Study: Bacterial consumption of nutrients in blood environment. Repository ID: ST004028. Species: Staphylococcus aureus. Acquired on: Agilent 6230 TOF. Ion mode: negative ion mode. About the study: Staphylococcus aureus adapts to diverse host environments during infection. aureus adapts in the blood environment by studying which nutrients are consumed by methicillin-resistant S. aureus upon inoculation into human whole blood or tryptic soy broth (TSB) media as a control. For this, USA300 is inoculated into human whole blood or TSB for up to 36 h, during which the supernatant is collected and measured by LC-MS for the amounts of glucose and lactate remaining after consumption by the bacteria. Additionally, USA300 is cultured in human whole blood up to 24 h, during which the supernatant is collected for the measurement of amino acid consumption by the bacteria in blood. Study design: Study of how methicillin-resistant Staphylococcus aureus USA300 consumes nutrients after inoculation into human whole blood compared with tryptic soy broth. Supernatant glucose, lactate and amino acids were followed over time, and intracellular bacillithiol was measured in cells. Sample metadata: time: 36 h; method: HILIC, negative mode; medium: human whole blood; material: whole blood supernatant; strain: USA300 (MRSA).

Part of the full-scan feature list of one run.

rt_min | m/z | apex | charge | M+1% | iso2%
5.47 | 134.045 | 7.4e3 | - | - | -
5.49 | 908.298 | 6.7e3 | 1 | 57 | -
5.50 | 218.934 | 1.2e4 | - | - | -
5.50 | 636.348 | 1.1e4 | 1 | 35 | -
5.50 | 772.323 | 8.7e3 | 1 | 46 | -
5.50 | 840.310 | 8.3e3 | 1 | 38 | -
5.50 | 300.999 | 7.4e3 | - | - | -
5.52 | 568.361 | 1.3e4 | 1 | 44 | -
5.52 | 957.814 | 1.0e4 | - | - | -
5.52 | 704.335 | 1.0e4 | - | - | -
5.52 | 240.087 | 7.3e3 | - | - | -
5.55 | 182.989 | 6.9e3 | - | - | -
5.57 | 136.982 | 1.1e4 | - | - | -
5.57 | 566.346 | 7.3e3 | - | - | -
5.59 | 132.921 | 6.8e3 | - | - | -
5.64 | 145.976 | 8.2e3 | - | - | -
5.64 | 340.235 | 7.7e3 | - | - | -
5.65 | 404.266 | 7.8e3 | - | - | -
5.65 | 186.973 | 7.1e3 | - | - | -
5.65 | 673.956 | 6.6e3 | - | - | -
5.67 | 301.070 | 6.5e3 | - | - | -
5.69 | 339.231 | 2.5e4 | - | - | -
5.69 | 1084.225 | 1.2e4 | 1 | 49 | -
5.69 | 198.008 | 7.6e3 | - | - | -
5.69 | 279.069 | 6.6e3 | - | - | -
5.70 | 608.317 | 2.5e4 | 1 | 31 | -
5.70 | 676.304 | 2.1e4 | 1 | 39 | -
5.70 | 461.334 | 1.3e4 | - | - | -
5.70 | 948.252 | 1.3e4 | - | - | -
5.70 | 515.388 | 8.1e3 | - | - | -
5.72 | 744.292 | 1.8e4 | 1 | 37 | -
5.72 | 1016.238 | 1.5e4 | 1 | 35 | -
5.72 | 1152.213 | 1.3e4 | 1 | 50 | -
5.72 | 182.987 | 7.9e3 | - | - | -
5.74 | 540.329 | 3.2e4 | 1 | 33 | -
5.74 | 129.974 | 2.9e4 | - | - | -
5.74 | 197.961 | 1.6e4 | - | - | -
5.74 | 812.279 | 1.5e4 | 1 | 39 | -
5.74 | 212.964 | 1.3e4 | - | - | -
5.75 | 880.266 | 1.6e4 | 1 | 35 | -
